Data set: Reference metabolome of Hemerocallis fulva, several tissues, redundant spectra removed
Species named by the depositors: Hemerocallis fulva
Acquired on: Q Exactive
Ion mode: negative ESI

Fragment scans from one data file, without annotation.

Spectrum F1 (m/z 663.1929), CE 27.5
663.192 3
532.154 5
531.151 47
337.093 36
323.077 5
194.053 3
193.050 100
179.033 2
178.026 36
175.039 30
161.023 4
160.016 28
149.060 18
139.039 2
137.023 10
134.036 53
133.029 3
132.021 5
101.023 3
89.023 2
71.013 4
59.012 6

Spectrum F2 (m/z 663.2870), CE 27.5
578.291 3
577.285 11
559.274 17
535.275 4
517.265 18
499.255 9
223.061 3
179.055 3
173.045 3
161.044 7
143.034 4
119.034 6
113.023 19
101.023 17
96.959 3
95.013 4
89.023 15
85.028 8
83.013 5
73.028 15
71.012 31
59.012 100

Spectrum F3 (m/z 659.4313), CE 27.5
78.958 2
59.012 100

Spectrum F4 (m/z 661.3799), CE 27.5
661.380 100
426.295 4
425.291 23
407.280 5
377.270 6
359.260 4
315.270 4
253.093 2
223.134 2
213.149 12
212.137 2
211.133 43
196.141 2
195.138 29
183.138 11
113.023 3
101.023 5
96.959 6
89.023 5
85.028 2
71.012 7
59.012 9

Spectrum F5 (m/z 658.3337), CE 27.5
502.295 3
277.217 4
141.016 80
78.958 2
59.012 100

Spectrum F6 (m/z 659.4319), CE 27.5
59.013 100

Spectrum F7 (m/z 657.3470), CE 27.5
537.290 5
393.214 5
361.242 2
295.175 3
279.232 5
277.218 3
275.062 5
163.050 2
152.995 5
146.124 2
141.016 69
78.958 5
59.013 100

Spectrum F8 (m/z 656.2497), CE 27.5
656.251 100
600.667 1
573.164 2
387.449 1
373.096 2
371.076 1
330.300 1
152.995 1
78.958 2
57.923 1
51.989 1

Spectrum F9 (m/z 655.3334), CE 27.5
595.296 6
536.276 5
535.276 22
391.196 10
317.073 3
277.217 5
275.062 25
257.052 2
201.025 3
173.030 3
171.946 3
142.050 2
141.054 3
141.016 67
117.003 3
113.009 3
102.988 3
101.008 4
97.065 2
97.028 6
71.012 5
59.012 100

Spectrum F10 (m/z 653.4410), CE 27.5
653.442 100
611.377 4
593.367 5
521.276 7
389.173 4
292.064 4
199.859 4
191.055 4
141.016 8
135.043 4
113.023 5
96.959 7
89.023 7
85.028 6
73.028 7
72.991 4
71.012 10
59.013 40

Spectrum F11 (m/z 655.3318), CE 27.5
535.277 6
391.198 3
339.002 2
277.217 3
275.062 5
141.016 71
59.012 100

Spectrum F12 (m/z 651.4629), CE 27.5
300.206 11
299.201 100

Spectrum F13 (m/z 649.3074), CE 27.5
605.316 11
564.310 9
563.306 55
546.300 10
545.296 85
517.302 17
401.254 8
191.055 9
173.045 7
125.023 10
119.034 11
113.023 27
101.023 36
99.008 10
96.959 9
89.023 18
87.007 8
85.028 29
83.012 8
73.028 17
71.012 59
59.012 100

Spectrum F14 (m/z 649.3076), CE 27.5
605.318 10
564.308 7
563.306 56
546.296 10
545.296 100
517.302 9
401.256 10
191.055 7
143.034 6
125.023 6
113.023 23
111.008 6
101.023 33
99.007 7
96.959 6
89.023 16
85.028 23
83.013 8
73.028 16
71.013 54
59.013 84
57.033 6

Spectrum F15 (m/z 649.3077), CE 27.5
605.316 9
564.312 9
563.307 61
546.305 11
545.296 99
517.299 13
443.228 7
401.256 30
191.055 6
161.044 6
125.023 7
113.023 22
101.023 35
96.959 10
95.013 8
89.023 19
87.008 7
85.028 30
83.012 10
73.028 15
71.013 57
59.013 100

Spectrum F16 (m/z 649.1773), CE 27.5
649.178 6
517.135 15
499.124 13
473.143 15
341.087 6
337.093 22
323.077 3
193.049 5
179.034 71
175.039 13
161.023 24
160.016 8
149.045 32
136.047 3
135.044 100
134.036 8
133.029 5
96.959 3
89.023 15
73.028 3
71.013 6
59.013 8

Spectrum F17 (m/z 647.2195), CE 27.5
603.226 19
561.216 9
471.224 23
429.176 49
249.113 51
205.123 52
191.056 18
179.055 13
174.016 8
161.133 15
149.045 8
119.034 24
113.023 21
103.002 7
101.023 32
99.044 7
96.959 14
89.023 47
85.028 12
73.028 10
71.013 48
59.013 100

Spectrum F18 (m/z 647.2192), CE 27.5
603.227 16
561.220 8
467.192 6
429.176 30
249.113 38
205.123 39
191.055 24
187.112 9
179.055 11
161.133 19
149.045 11
131.034 5
119.034 19
113.023 16
103.003 10
101.023 24
96.959 11
89.023 43
85.028 8
73.028 8
71.013 36
59.013 100

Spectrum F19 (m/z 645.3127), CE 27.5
603.302 8
585.292 4
561.291 16
544.284 7
543.281 48
525.271 15
513.269 4
381.229 3
161.045 5
143.034 5
125.023 5
124.016 3
119.034 3
113.023 20
101.023 14
99.008 3
89.023 7
85.028 13
83.013 3
73.028 7
71.012 27
59.012 100

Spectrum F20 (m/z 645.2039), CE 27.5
440.164 10
439.161 100
398.154 4
397.150 44
380.143 2
379.140 17
235.097 10
191.054 6
173.044 2
163.039 24
146.032 2
145.029 51
121.028 2
119.049 19
117.034 10
101.023 3
96.959 7
93.033 3
85.028 2
71.013 6
59.013 16

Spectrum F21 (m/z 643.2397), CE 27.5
596.219 7
595.218 35
439.308 5
417.155 25
387.149 6
225.076 49
210.053 11
205.050 5
196.069 4
195.065 71
194.058 4
181.050 21
180.042 53
179.034 23
166.026 16
165.018 100
151.039 4
151.003 7
137.023 26
109.028 4
71.012 6
59.013 7

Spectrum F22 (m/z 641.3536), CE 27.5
641.353 100
406.268 3
405.264 29
405.213 2
387.254 16
369.243 6
361.274 4
359.259 4
343.263 6
341.248 3
333.279 2
325.253 6
309.207 2
253.092 3
241.180 2
239.164 3
211.133 19
113.023 3
101.023 6
89.023 5
71.012 8
59.012 7

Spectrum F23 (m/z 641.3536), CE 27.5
641.354 100
406.268 3
405.264 30
387.254 13
369.245 6
359.260 5
343.264 5
331.153 9
325.253 6
315.268 3
309.207 4
253.093 5
212.136 3
211.133 45
183.138 3
151.075 3
113.023 3
101.023 6
97.028 3
89.023 5
71.013 6
59.012 10

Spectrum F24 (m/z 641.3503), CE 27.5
641.351 100
639.339 4
623.343 6
519.239 8
365.140 2
349.147 4
347.130 2
345.115 2
297.042 2
293.212 2
279.069 2
275.201 4
265.053 3
253.054 3
243.032 2
171.101 9
143.107 3
141.091 7
121.101 5
104.927 3
103.919 7
95.049 3

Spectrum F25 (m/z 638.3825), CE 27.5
638.381 6
556.278 3
477.281 2
476.278 14
280.236 8
279.233 100
152.995 4
140.011 2
78.958 6

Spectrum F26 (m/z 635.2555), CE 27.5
591.268 9
550.260 6
549.254 30
532.247 9
531.245 65
369.192 6
191.055 10
179.055 9
173.044 6
161.045 17
119.034 14
113.023 45
101.023 32
96.959 14
95.012 6
89.023 41
87.008 5
85.028 20
83.013 8
73.028 21
71.013 74
59.013 100

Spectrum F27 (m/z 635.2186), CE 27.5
591.304 7
495.187 3
459.225 3
453.178 11
429.177 24
387.238 25
343.177 4
191.056 4
163.039 3
161.045 4
150.032 4
149.045 4
119.034 5
113.023 8
101.023 20
89.023 9
85.028 5
83.049 13
83.013 7
73.028 17
71.012 24
59.013 100

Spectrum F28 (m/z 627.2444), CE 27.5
579.224 3
429.154 2
387.145 3
314.075 3
313.072 22
298.048 12
283.025 2
225.076 22
223.097 19
210.084 5
210.053 6
209.081 100
195.066 32
191.071 2
180.042 28
179.034 8
177.019 2
165.018 52
150.063 2
149.060 48
137.023 9
59.012 40

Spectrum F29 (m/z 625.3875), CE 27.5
625.379 17
608.374 15
607.368 69
590.386 6
505.255 4
504.270 5
503.269 35
485.262 6
403.184 4
381.158 6
294.216 9
293.245 5
293.212 100
276.205 8
275.202 91
171.102 56
121.101 30
96.959 9
95.049 10
78.958 5
61.987 12
59.012 4

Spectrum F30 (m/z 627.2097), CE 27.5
627.209 100
596.189 2
595.182 10
586.169 3
572.154 3
555.189 2
554.186 2
552.197 9
551.194 47
540.169 4
536.170 4
535.161 2
509.184 2
508.176 3
496.170 5
495.167 17
493.152 1
482.155 2
481.151 10
452.150 5
451.139 2
438.129 2

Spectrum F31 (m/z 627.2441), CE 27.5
579.221 3
429.154 2
387.144 3
313.072 7
298.048 4
225.076 23
223.097 19
210.084 5
210.053 6
209.081 100
195.066 33
192.042 2
180.042 29
179.034 8
177.018 2
165.018 54
149.060 52
147.081 2
137.023 9
85.028 3
71.013 3
59.012 43

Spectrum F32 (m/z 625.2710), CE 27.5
625.271 100
415.146 4
397.135 6
227.128 8
191.055 4
184.142 4
183.138 66
173.045 2
165.127 8
161.045 3
125.023 3
119.034 4
113.023 7
101.023 13
97.028 2
89.023 14
87.007 4
85.028 5
83.012 2
73.028 3
71.012 18
59.012 24

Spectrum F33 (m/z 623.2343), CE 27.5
563.214 11
402.164 10
401.160 78
341.103 10
235.097 10
220.074 8
205.050 9
190.062 5
187.039 7
175.039 8
161.045 13
149.045 6
143.034 5
119.034 8
113.023 22
101.023 57
89.023 14
85.028 9
83.013 17
73.028 56
71.013 51
59.012 100

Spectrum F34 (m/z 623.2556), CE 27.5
579.264 23
448.227 11
447.223 100
405.213 16
387.201 7
225.149 5
199.133 19
187.039 5
181.159 4
155.143 8
149.045 6
143.049 11
113.023 8
101.023 16
99.007 4
89.023 14
85.065 3
85.028 8
83.013 4
73.028 11
71.012 23
59.013 41

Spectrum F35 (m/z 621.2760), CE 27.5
577.286 6
536.280 4
535.276 26
518.267 6
517.265 42
191.055 3
179.055 10
161.044 11
143.034 6
131.034 4
119.034 16
113.023 33
101.023 34
95.013 5
89.023 33
87.007 3
85.028 15
83.012 8
73.028 28
72.992 3
71.013 46
59.012 100

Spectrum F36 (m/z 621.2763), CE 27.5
577.287 6
536.281 3
535.275 23
518.270 5
517.265 32
179.055 9
161.045 8
149.045 2
143.034 5
131.034 2
119.034 19
113.023 27
101.023 24
95.013 4
89.023 43
87.008 3
85.028 9
83.013 5
73.028 15
72.992 2
71.013 45
59.012 100

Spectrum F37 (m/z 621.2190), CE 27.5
418.159 12
417.155 100
402.132 7
387.108 17
182.053 4
181.050 80
177.018 3
167.033 4
166.026 63
152.010 3
151.003 22
149.023 3
137.023 10
125.023 3
123.008 3
113.023 4
109.028 3
101.023 4
89.023 4
85.028 3
71.012 8
59.012 14

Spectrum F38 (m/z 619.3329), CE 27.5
541.774 4
533.334 20
516.329 8
515.322 81
371.285 7
371.241 20
311.223 12
207.029 8
191.056 6
173.043 5
149.044 4
113.024 8
108.936 4
101.023 11
96.959 13
89.023 6
85.028 10
83.013 5
78.958 9
73.028 6
71.012 16
59.012 100

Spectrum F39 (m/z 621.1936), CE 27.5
577.203 24
559.191 10
546.181 15
545.178 100
501.188 19
477.186 5
323.103 9
279.114 17
251.119 5
191.055 5
190.050 7
176.035 8
134.060 23
132.044 35
113.023 9
101.023 17
96.959 5
89.023 12
83.013 5
73.028 19
71.013 26
59.013 53

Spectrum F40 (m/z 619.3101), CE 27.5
619.306 8
538.310 19
537.307 100
486.252 8
485.249 57
470.229 11
463.269 16
445.258 13
431.244 7
309.192 15
307.176 7
287.222 5
193.049 5
191.055 4
175.039 70
161.024 15
160.016 25
134.036 12
133.028 30
132.020 4
105.033 8
59.012 7

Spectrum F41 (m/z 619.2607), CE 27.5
179.055 13
161.045 14
149.045 6
143.034 8
131.034 7
119.034 24
113.023 28
101.023 46
95.013 4
89.023 66
87.008 3
85.028 9
83.013 7
73.028 25
72.992 2
71.013 54
59.013 100
58.005 3

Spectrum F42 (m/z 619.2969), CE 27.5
577.286 6
559.276 6
535.277 4
518.269 2
517.265 15
499.254 5
179.055 3
161.045 6
149.045 2
143.034 3
131.034 2
125.023 2
119.034 6
113.023 18
101.023 17
95.013 2
89.023 16
85.028 7
83.013 4
73.028 11
71.012 27
59.012 100

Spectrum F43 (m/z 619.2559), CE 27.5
619.256 72
587.232 4
534.223 11
533.219 76
532.211 8
519.199 7
518.196 41
517.187 3
503.172 2
501.195 2
474.207 9
473.200 16
460.187 18
459.182 100
431.186 4
430.183 2
417.168 3
416.165 17
415.157 4
401.138 4
152.994 3
78.958 6

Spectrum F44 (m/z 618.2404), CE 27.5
618.240 20
577.285 10
559.276 10
487.202 14
486.199 100
306.134 34
262.144 40
244.134 6
179.055 11
161.045 6
149.045 31
119.034 20
116.928 8
113.023 25
101.023 26
99.044 18
89.023 51
85.028 15
73.028 8
72.992 17
71.013 53
59.012 99

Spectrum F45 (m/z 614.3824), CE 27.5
614.383 15
532.338 5
453.281 3
452.278 38
256.236 8
255.233 100
196.037 7
152.995 10
140.010 4
78.958 21

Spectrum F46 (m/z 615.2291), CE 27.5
511.218 12
287.165 5
193.050 7
187.111 5
175.024 7
174.016 100
156.005 52
139.003 4
128.010 5
115.003 20
113.995 47
113.023 5
111.008 12
101.023 14
99.008 7
96.959 9
89.023 4
85.028 5
83.013 9
73.028 15
71.013 20
59.012 33

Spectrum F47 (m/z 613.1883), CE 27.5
413.805 3
353.087 14
259.022 16
224.913 3
211.998 3
191.055 100
179.034 5
173.045 4
135.044 6
110.014 2
98.946 2
96.968 18
93.033 6
85.028 4
78.958 15
78.954 3
62.965 2

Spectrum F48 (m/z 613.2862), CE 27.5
554.269 3
553.265 21
512.257 2
511.254 15
494.247 4
493.244 27
361.203 3
349.202 4
209.045 3
191.035 2
161.045 4
125.023 10
113.023 7
101.023 13
89.023 5
85.028 5
83.013 3
73.028 6
71.012 15
59.012 100

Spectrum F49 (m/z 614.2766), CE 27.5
96.959 100
79.956 2
78.958 3

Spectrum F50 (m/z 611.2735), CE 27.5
351.060 3
277.217 8
98.023 2
96.968 33
96.959 100
79.956 3
78.958 20

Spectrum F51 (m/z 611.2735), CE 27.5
351.061 3
277.217 5
98.023 3
96.968 58
96.959 100
79.956 3
78.958 33

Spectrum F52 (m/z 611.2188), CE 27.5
611.220 18
479.177 42
281.102 11
237.113 14
219.102 13
193.123 12
175.112 39
149.045 100
125.060 10
119.034 22
113.023 53
101.023 34
99.044 11
97.065 10
95.049 15
89.023 74
85.028 11
83.049 9
72.992 16
71.013 54
69.033 16
59.013 78

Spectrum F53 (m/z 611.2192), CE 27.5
611.219 22
479.177 45
281.104 11
237.112 17
219.102 16
193.122 14
175.112 42
149.045 98
125.060 11
119.034 23
113.023 65
101.023 36
99.044 12
97.065 9
95.049 17
89.023 71
85.028 17
83.049 9
72.992 12
71.013 64
69.033 18
59.013 100

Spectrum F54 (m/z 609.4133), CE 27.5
609.412 86
359.184 10
329.173 2
316.197 5
315.194 54
294.215 9
293.212 100
278.113 12
276.205 6
275.201 95
231.211 5
207.099 4
185.117 2
183.138 2
172.105 3
171.102 74
125.096 2
121.101 27
95.049 4
59.012 5

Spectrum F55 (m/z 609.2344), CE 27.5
399.147 3
385.129 3
360.282 3
318.106 3
317.103 32
303.084 4
302.080 22
289.072 4
287.056 23
257.009 3
244.037 3
233.082 10
229.014 4
210.084 5
209.081 100
203.035 3
191.055 5
150.063 3
149.060 53
71.013 3
61.987 4
59.012 45

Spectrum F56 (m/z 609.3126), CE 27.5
609.313 79
491.285 22
473.275 16
449.275 19
447.261 10
431.265 54
359.186 6
327.161 9
300.028 7
287.223 26
191.055 24
173.045 10
113.023 20
101.023 25
96.959 9
89.023 20
87.008 8
85.028 19
83.012 8
73.028 11
71.012 42
59.013 100

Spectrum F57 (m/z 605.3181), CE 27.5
561.325 8
358.267 9
357.264 100
339.254 6
327.254 5
178.963 3
163.039 2
141.016 5
101.023 3
96.959 18
85.028 3
73.028 2
71.012 7
59.013 21

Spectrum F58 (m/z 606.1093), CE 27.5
562.121 78
544.112 20
452.083 100
426.104 96
358.057 19
357.050 29
340.046 53
340.009 64
299.019 14
271.026 16
230.009 54
204.030 98
202.999 18
191.021 15
186.019 18
177.018 76
162.019 21
151.003 14
148.016 26
137.023 18
109.028 14
59.012 20

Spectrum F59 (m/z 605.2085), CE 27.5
561.222 7
430.181 3
429.176 21
343.175 7
179.056 2
161.044 5
149.045 50
143.034 2
131.034 5
119.034 4
113.023 8
101.023 20
89.023 22
87.008 3
85.028 6
83.049 3
83.013 6
73.028 17
71.013 23
59.013 100

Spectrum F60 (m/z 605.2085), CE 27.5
561.219 5
429.176 12
343.175 6
173.045 3
161.044 2
149.045 48
131.034 3
119.034 4
113.023 3
101.023 10
89.023 19
85.028 4
83.049 16
83.012 3
73.028 10
71.013 16
59.012 100

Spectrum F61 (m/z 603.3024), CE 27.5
603.301 14
562.294 8
561.291 51
543.280 16
399.238 8
221.066 5
179.055 7
161.045 17
143.034 6
119.034 8
113.023 27
101.023 37
99.008 7
95.013 6
89.023 18
87.008 5
85.028 26
83.013 11
73.028 16
71.013 60
59.012 100
57.033 4

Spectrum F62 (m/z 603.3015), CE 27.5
561.288 7
560.316 15
559.312 100
517.303 8
499.288 4
441.213 12
355.249 11
339.254 27
337.238 7
267.161 4
173.045 22
171.102 11
152.995 4
125.096 4
113.023 9
101.023 13
93.033 5
89.023 6
85.028 9
73.028 9
71.012 20
59.012 46

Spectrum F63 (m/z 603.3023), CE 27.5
603.297 5
562.295 7
561.291 48
544.284 9
543.281 55
471.261 6
399.238 9
179.055 4
161.045 12
143.034 5
125.023 4
119.034 8
113.023 30
101.023 29
99.008 6
95.013 5
89.023 21
85.028 22
83.013 7
73.028 13
71.012 53
59.012 100
